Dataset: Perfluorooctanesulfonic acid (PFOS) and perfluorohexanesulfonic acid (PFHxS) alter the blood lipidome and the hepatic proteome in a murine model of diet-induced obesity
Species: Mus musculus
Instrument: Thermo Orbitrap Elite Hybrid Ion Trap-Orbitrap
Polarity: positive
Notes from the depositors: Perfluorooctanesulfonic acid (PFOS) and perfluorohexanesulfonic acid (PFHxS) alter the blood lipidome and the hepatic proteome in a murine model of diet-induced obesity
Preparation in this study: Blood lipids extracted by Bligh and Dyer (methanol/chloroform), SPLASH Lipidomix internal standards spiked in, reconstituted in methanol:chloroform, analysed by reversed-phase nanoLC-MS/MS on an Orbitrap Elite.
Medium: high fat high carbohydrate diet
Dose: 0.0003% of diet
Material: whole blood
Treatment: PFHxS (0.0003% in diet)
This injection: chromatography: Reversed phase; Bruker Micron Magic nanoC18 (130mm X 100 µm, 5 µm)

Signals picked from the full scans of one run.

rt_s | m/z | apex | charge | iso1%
2983 | 1115.285 | 3.4e5 | - | -
2983 | 400.985 | 3.0e5 | 1 | 23
2983 | 1260.326 | 2.7e5 | - | -
2983 | 475.004 | 2.6e5 | 1 | 30
2983 | 1262.324 | 2.1e5 | 1 | 56
2983 | 1259.325 | 2.1e5 | - | -
2983 | 637.092 | 1.6e5 | 1 | 54
2983 | 579.105 | 1.6e5 | 1 | 49
2983 | 947.219 | 1.3e5 | - | -
2983 | 1117.282 | 7.8e4 | - | -
2983 | 399.005 | 6.1e4 | 1 | 24
2983 | 1335.343 | 5.1e4 | 1 | 86
2983 | 712.112 | 4.6e4 | - | -
2983 | 419.030 | 4.3e4 | - | -
2983 | 460.951 | 4.1e4 | 1 | 34
2983 | 402.964 | 4.0e4 | 1 | 34
2983 | 565.054 | 3.3e4 | 1 | 47
2983 | 1045.262 | 3.3e4 | 1 | 37
2983 | 639.072 | 3.1e4 | - | -
2983 | 624.040 | 2.8e4 | 1 | 62
2987 | 359.028 | 3.4e6 | 1 | 21
2987 | 367.992 | 2.6e5 | 1 | 19
2987 | 549.022 | 1.0e5 | 1 | 42
2987 | 448.099 | 9.7e4 | - | -
2987 | 557.151 | 7.6e4 | 1 | 37
2987 | 949.218 | 7.5e4 | 1 | 61
2987 | 362.024 | 7.5e4 | - | -
2987 | 449.096 | 7.4e4 | 1 | 27
2987 | 1191.302 | 6.6e4 | - | -
2987 | 1096.256 | 4.3e4 | 1 | 64
2987 | 507.084 | 4.1e4 | 1 | 31
2987 | 433.047 | 3.9e4 | 1 | 39
2987 | 1095.256 | 3.6e4 | - | -
2987 | 785.130 | 3.5e4 | - | -
2987 | 433.065 | 2.6e4 | - | -
2991 | 449.113 | 2.0e5 | 1 | 17
2991 | 357.049 | 1.3e5 | 1 | 24
2991 | 382.044 | 1.2e5 | 1 | 21
2991 | 506.088 | 4.0e4 | - | -
2991 | 547.402 | 3.5e4 | 1 | 36
2991 | 363.022 | 3.2e4 | - | -
2994 | 429.089 | 1.9e7 | 1 | 43
2994 | 445.120 | 1.6e7 | 1 | 44
2994 | 433.082 | 2.4e5 | 1 | 17
2994 | 413.057 | 4.5e4 | 1 | 35
2998 | 467.102 | 5.8e6 | 1 | 40
3002 | 580.123 | 8.2e4 | 1 | 30
3002 | 471.095 | 7.3e4 | - | -
3002 | 1192.301 | 4.1e4 | - | -
3002 | 607.620 | 3.9e4 | 1 | 54
3002 | 1333.344 | 3.7e4 | 1 | 118
3002 | 569.384 | 3.4e4 | - | -
3010 | 1037.270 | 6.7e6 | 1 | 101
3010 | 758.222 | 5.3e6 | 1 | 74
3010 | 1077.261 | 2.4e6 | 1 | 99
3010 | 889.232 | 2.2e6 | 1 | 75
3010 | 963.250 | 1.7e6 | - | -
3010 | 964.251 | 1.6e6 | 1 | 79
3010 | 763.177 | 1.5e6 | 1 | 61
3010 | 815.213 | 1.4e6 | 1 | 77
3010 | 1111.287 | 1.0e6 | 1 | 101
3010 | 929.224 | 9.9e5 | 1 | 83
3010 | 1072.306 | 8.6e5 | 1 | 98
3010 | 855.205 | 7.3e5 | 1 | 76
3010 | 1185.306 | 6.8e5 | 1 | 114
3010 | 1003.243 | 6.6e5 | 1 | 96
3010 | 839.174 | 6.4e5 | 1 | 74
3010 | 834.219 | 4.1e5 | 1 | 76
3010 | 447.100 | 3.7e5 | - | -
3010 | 799.181 | 3.5e5 | 1 | 72
3010 | 1151.279 | 3.1e5 | 1 | 101
3010 | 1261.324 | 3.1e5 | - | -
3010 | 593.157 | 3.0e5 | 1 | 44
3010 | 998.287 | 2.5e5 | 1 | 91
3010 | 667.176 | 2.3e5 | 1 | 55
3010 | 639.628 | 2.3e5 | 1 | 46
3010 | 850.250 | 2.2e5 | 1 | 66
3010 | 1226.299 | 2.2e5 | 1 | 83
3010 | 652.145 | 1.9e5 | 1 | 66
3010 | 873.200 | 1.9e5 | 1 | 65
3010 | 1116.283 | 1.6e5 | - | -
3010 | 1225.298 | 1.6e5 | - | -
3010 | 653.124 | 1.6e5 | - | -
3010 | 1147.325 | 1.4e5 | 1 | 101
3010 | 707.169 | 1.4e5 | 1 | 50
3010 | 987.211 | 1.3e5 | 1 | 68
3010 | 431.069 | 1.3e5 | - | -
3010 | 948.219 | 1.2e5 | - | -
3010 | 767.136 | 1.2e5 | 1 | 62
3010 | 1146.324 | 1.2e5 | - | -
3010 | 931.202 | 1.0e5 | 1 | 73
3010 | 1221.344 | 9.9e4 | 1 | 88
3010 | 593.597 | 9.3e4 | 1 | 37
3010 | 541.120 | 9.2e4 | 1 | 36
3010 | 762.181 | 8.3e4 | - | -
3010 | 1220.343 | 8.0e4 | - | -
3010 | 711.111 | 7.9e4 | - | -
3010 | 1264.321 | 7.8e4 | 1 | 45
3010 | 669.156 | 7.8e4 | 1 | 54
3010 | 841.153 | 7.5e4 | 1 | 59
3010 | 982.255 | 7.2e4 | 1 | 96
3010 | 1299.318 | 6.4e4 | 1 | 114
3010 | 914.193 | 6.2e4 | 1 | 72
3010 | 913.192 | 5.9e4 | - | -
3010 | 691.137 | 5.5e4 | 1 | 52
3010 | 751.194 | 5.5e4 | 1 | 67
3010 | 655.121 | 5.3e4 | - | -
3010 | 1062.229 | 4.6e4 | 1 | 59
3010 | 581.102 | 4.5e4 | - | -
3010 | 1156.399 | 4.0e4 | 1 | 90
3010 | 860.324 | 4.0e4 | 1 | 46
3010 | 645.204 | 3.9e4 | 1 | 48
3010 | 1118.281 | 3.5e4 | - | -
3010 | 779.151 | 3.4e4 | - | -
3010 | 795.220 | 3.1e4 | 1 | 78
3010 | 786.130 | 3.1e4 | 1 | 61
3010 | 1061.228 | 3.1e4 | - | -
3010 | 1097.232 | 3.0e4 | 1 | 74
3010 | 906.257 | 2.9e4 | 1 | 82
3010 | 1294.362 | 2.9e4 | 1 | 103
3010 | 713.110 | 2.8e4 | - | -
3010 | 730.141 | 2.7e4 | - | -
3010 | 1136.249 | 2.6e4 | 1 | 81
3014 | 741.196 | 1.8e7 | 1 | 74
3014 | 781.187 | 1.7e7 | 1 | 74
3014 | 725.164 | 3.5e6 | 1 | 66
3014 | 519.139 | 2.2e6 | - | -
3014 | 786.181 | 4.7e5 | 1 | 33
3014 | 924.268 | 3.0e5 | 1 | 91
3014 | 521.118 | 2.7e5 | 1 | 34
3014 | 536.165 | 1.8e5 | 1 | 39
3014 | 801.160 | 1.1e5 | 1 | 55
3014 | 553.389 | 1.1e5 | 1 | 34
3014 | 908.237 | 5.9e4 | - | -
3014 | 401.341 | 5.9e4 | 1 | 28
3014 | 800.230 | 4.7e4 | 1 | 68
3014 | 623.615 | 4.6e4 | 1 | 39
3014 | 610.183 | 3.8e4 | - | -
3014 | 765.212 | 3.3e4 | 1 | 59
3014 | 523.133 | 3.2e4 | - | -
3014 | 702.213 | 2.7e4 | - | -
3018 | 463.147 | 9.3e4 | - | -
3018 | 765.156 | 3.4e4 | - | -
3018 | 766.158 | 3.2e4 | - | -
3025 | 464.143 | 6.3e4 | - | -
3025 | 389.112 | 5.5e4 | - | -
3025 | 748.187 | 3.5e4 | - | -
3029 | 522.136 | 1.2e5 | - | -
3033 | 462.147 | 3.8e5 | - | -
3040 | 785.183 | 1.7e6 | - | -
3044 | 803.169 | 1.1e5 | 1 | 62
3044 | 790.246 | 4.1e4 | 1 | 72
3056 | 776.233 | 9.3e6 | 1 | 71
3056 | 797.160 | 2.1e5 | 1 | 65
3056 | 909.237 | 4.5e4 | 1 | 83
3056 | 617.154 | 4.1e4 | 1 | 41
3056 | 774.254 | 3.5e4 | 1 | 71
3056 | 817.257 | 3.1e4 | 1 | 79
3060 | 760.585 | 1.2e6 | 1 | 46
3060 | 758.570 | 4.6e5 | 1 | 40
3060 | 810.599 | 2.3e5 | 1 | 45
3060 | 786.598 | 1.3e5 | 1 | 48
3060 | 601.178 | 1.1e5 | 1 | 35
3060 | 746.605 | 1.0e5 | 1 | 58
3060 | 808.583 | 5.3e4 | 1 | 55
3060 | 720.591 | 4.6e4 | 1 | 48
3060 | 788.616 | 3.6e4 | 1 | 52
3060 | 804.262 | 3.3e4 | 1 | 53
3064 | 782.566 | 1.4e5 | 1 | 46
3064 | 764.523 | 4.2e4 | 1 | 46
3064 | 703.575 | 3.5e4 | 1 | 45
3068 | 734.570 | 5.0e5 | 1 | 39
3068 | 784.583 | 8.8e4 | 1 | 51
3068 | 790.556 | 8.3e4 | 1 | 49
3068 | 756.552 | 6.9e4 | 1 | 50
3068 | 790.538 | 6.9e4 | 1 | 61
3068 | 780.551 | 4.8e4 | - | -
3068 | 774.602 | 3.6e4 | - | -
3068 | 732.555 | 3.5e4 | 1 | 40
3068 | 806.567 | 3.4e4 | 1 | 38
3068 | 811.667 | 2.8e4 | 1 | 54
3068 | 753.613 | 2.8e4 | 1 | 52
3068 | 812.540 | 2.8e4 | - | -
3073 | 568.339 | 4.5e4 | 1 | 30
3081 | 520.339 | 1.5e5 | 1 | 21
3085 | 432.086 | 4.0e5 | - | -
3094 | 352.340 | 8.6e5 | 1 | 25
3098 | 399.080 | 5.8e4 | 2 | 58
3102 | 369.351 | 3.7e4 | 1 | 24
3102 | 478.329 | 3.3e4 | - | -
3116 | 395.102 | 1.0e5 | 1 | 12
3131 | 605.549 | 4.5e4 | 1 | 37
3156 | 451.164 | 3.2e5 | 1 | 19
3156 | 473.146 | 1.5e5 | 1 | 17
3156 | 494.324 | 3.5e4 | 1 | 23
3172 | 544.339 | 2.1e5 | 1 | 27
3186 | 780.228 | 5.1e4 | - | -
3194 | 779.230 | 1.5e5 | - | -
